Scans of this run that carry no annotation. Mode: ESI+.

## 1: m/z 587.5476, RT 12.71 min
<pre>
mz=587.542 ab=100.0
mz=264.261 ab=16.3
mz=309.321 ab=14.9
mz=190.937 ab=14.7
mz=314.969 ab=13.1
mz=584.459 ab=12.6
mz=585.526 ab=12.6
mz=417.239 ab=12.4
mz=200.917 ab=12.0
mz=363.246 ab=12.0
mz=555.409 ab=12.0
mz=180.114 ab=11.7
mz=191.025 ab=11.7
mz=413.153 ab=11.7
mz=324.899 ab=11.3
mz=215.027 ab=11.0
mz=585.477 ab=11.0
mz=215.167 ab=10.3
mz=216.923 ab=10.3
mz=218.924 ab=10.3
mz=221.783 ab=10.1
mz=400.726 ab=10.1
mz=226.964 ab=9.4
mz=242.853 ab=9.4
mz=136.090 ab=9.2
mz=242.280 ab=9.2
mz=245.151 ab=8.7
mz=542.452 ab=8.7
</pre>

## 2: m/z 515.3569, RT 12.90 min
<pre>
mz=515.350 ab=100.0
mz=283.268 ab=30.0
mz=256.263 ab=20.2
mz=512.501 ab=20.2
mz=120.992 ab=17.7
mz=161.028 ab=15.6
mz=513.446 ab=14.2
mz=291.166 ab=14.0
mz=229.111 ab=13.0
mz=188.075 ab=12.6
mz=504.524 ab=12.6
mz=222.175 ab=12.3
mz=173.986 ab=11.9
mz=446.282 ab=11.6
mz=134.028 ab=11.4
mz=332.145 ab=11.4
mz=472.344 ab=11.4
mz=123.049 ab=11.2
mz=347.128 ab=11.2
mz=287.167 ab=10.7
mz=242.937 ab=10.5
mz=274.279 ab=10.5
mz=470.311 ab=10.5
mz=219.063 ab=10.2
mz=326.773 ab=10.2
mz=445.804 ab=10.2
mz=277.101 ab=10.0
mz=471.277 ab=10.0
</pre>

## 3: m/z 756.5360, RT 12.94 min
<pre>
mz=184.076 ab=100.0
mz=146.984 ab=40.7
mz=363.284 ab=19.7
mz=295.113 ab=16.9
mz=753.493 ab=16.5
mz=362.284 ab=15.6
mz=623.205 ab=15.6
mz=109.107 ab=15.3
mz=373.087 ab=15.3
mz=284.813 ab=14.4
mz=333.301 ab=13.7
mz=754.598 ab=13.5
mz=226.949 ab=13.3
mz=158.971 ab=13.0
mz=311.928 ab=13.0
mz=364.331 ab=12.8
mz=552.359 ab=12.8
mz=573.485 ab=12.6
mz=697.485 ab=12.4
mz=256.897 ab=12.1
mz=117.099 ab=11.9
mz=413.205 ab=11.7
mz=137.136 ab=11.4
mz=232.896 ab=11.4
mz=315.191 ab=11.4
mz=221.221 ab=11.2
mz=175.157 ab=11.0
mz=574.483 ab=11.0
</pre>

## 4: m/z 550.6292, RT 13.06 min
<pre>
mz=550.629 ab=100.0
mz=371.171 ab=16.9
mz=530.851 ab=12.9
mz=327.209 ab=12.1
mz=418.391 ab=12.1
mz=337.201 ab=11.2
mz=488.430 ab=10.8
mz=530.342 ab=10.8
mz=107.973 ab=10.6
mz=244.990 ab=10.6
mz=384.200 ab=10.4
mz=158.966 ab=10.2
mz=229.108 ab=10.2
mz=297.095 ab=10.2
mz=342.194 ab=10.2
mz=264.964 ab=10.0
mz=137.099 ab=9.4
mz=411.282 ab=9.0
mz=149.000 ab=8.7
mz=282.280 ab=8.7
mz=431.359 ab=8.7
mz=389.310 ab=8.5
mz=531.501 ab=8.5
mz=547.313 ab=8.5
mz=400.350 ab=8.1
mz=417.355 ab=7.9
mz=523.252 ab=7.9
mz=289.165 ab=7.7
</pre>

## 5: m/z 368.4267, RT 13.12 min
<pre>
mz=368.427 ab=100.0
mz=324.329 ab=26.4
mz=325.333 ab=4.8
mz=85.110 ab=4.5
mz=288.250 ab=3.7
mz=123.050 ab=3.6
mz=187.077 ab=3.6
mz=213.115 ab=3.5
mz=241.280 ab=3.4
mz=86.069 ab=3.3
mz=219.179 ab=3.1
mz=299.186 ab=3.1
mz=323.384 ab=3.1
mz=191.073 ab=3.1
mz=140.964 ab=3.0
mz=185.894 ab=3.0
mz=366.783 ab=2.8
mz=184.169 ab=2.5
mz=325.056 ab=2.5
mz=349.292 ab=2.5
mz=303.915 ab=2.4
mz=124.053 ab=2.4
mz=133.011 ab=2.2
mz=206.944 ab=2.2
mz=245.109 ab=2.2
mz=144.006 ab=2.2
mz=325.213 ab=2.2
mz=234.115 ab=2.1
</pre>

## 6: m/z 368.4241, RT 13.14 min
<pre>
mz=368.424 ab=100.0
mz=324.325 ab=22.6
mz=325.328 ab=8.5
mz=366.101 ab=3.9
mz=125.108 ab=3.6
mz=186.101 ab=3.5
mz=133.091 ab=3.2
mz=174.193 ab=3.2
mz=156.141 ab=3.2
mz=209.082 ab=3.2
mz=104.995 ab=3.1
mz=163.003 ab=3.1
mz=222.085 ab=3.0
mz=186.888 ab=2.8
mz=310.315 ab=2.7
mz=257.133 ab=2.7
mz=279.298 ab=2.5
mz=327.225 ab=2.5
mz=183.093 ab=2.5
mz=299.225 ab=2.3
mz=103.989 ab=2.2
mz=213.110 ab=2.1
mz=303.127 ab=2.1
mz=292.010 ab=2.0
mz=360.124 ab=2.0
mz=240.964 ab=1.8
mz=313.169 ab=1.8
</pre>

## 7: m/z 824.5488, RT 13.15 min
<pre>
mz=824.550 ab=100.0
mz=756.541 ab=22.3
mz=822.525 ab=19.0
mz=758.541 ab=15.4
mz=207.997 ab=14.1
mz=194.999 ab=12.8
mz=115.084 ab=11.5
mz=87.049 ab=11.1
mz=208.020 ab=10.8
mz=501.296 ab=10.3
mz=570.516 ab=10.3
mz=339.122 ab=9.8
mz=185.987 ab=9.7
mz=648.622 ab=9.3
mz=697.474 ab=9.3
mz=678.335 ab=9.0
mz=86.875 ab=8.8
mz=285.249 ab=8.8
mz=124.939 ab=8.7
mz=531.380 ab=8.7
mz=820.982 ab=8.7
mz=197.008 ab=8.5
mz=384.312 ab=8.5
mz=216.929 ab=8.3
mz=822.656 ab=8.2
mz=264.273 ab=8.0
mz=362.928 ab=8.0
mz=683.580 ab=8.0
</pre>

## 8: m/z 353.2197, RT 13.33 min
<pre>
mz=148.092 ab=100.0
mz=230.140 ab=94.3
mz=124.091 ab=40.0
mz=149.073 ab=28.1
mz=231.150 ab=19.7
mz=164.084 ab=14.6
mz=351.202 ab=14.6
mz=107.066 ab=14.2
mz=121.837 ab=12.9
mz=132.997 ab=12.9
mz=83.068 ab=12.7
mz=80.059 ab=12.3
mz=112.059 ab=12.0
mz=172.088 ab=12.0
mz=262.097 ab=11.8
mz=189.119 ab=11.6
mz=248.160 ab=11.6
mz=254.143 ab=11.6
mz=255.140 ab=11.6
mz=260.860 ab=11.0
mz=327.143 ab=10.8
mz=232.153 ab=10.4
mz=190.092 ab=10.2
mz=193.122 ab=10.2
mz=199.042 ab=10.2
mz=237.110 ab=10.2
mz=148.125 ab=9.9
mz=297.107 ab=9.1
</pre>

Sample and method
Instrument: maXis
Sample: method: C18 reverse phase, ESI positive, maXis impact HD; run type: pooled QC
Study: GF vs. SPF Mouse Duodenum
Accession: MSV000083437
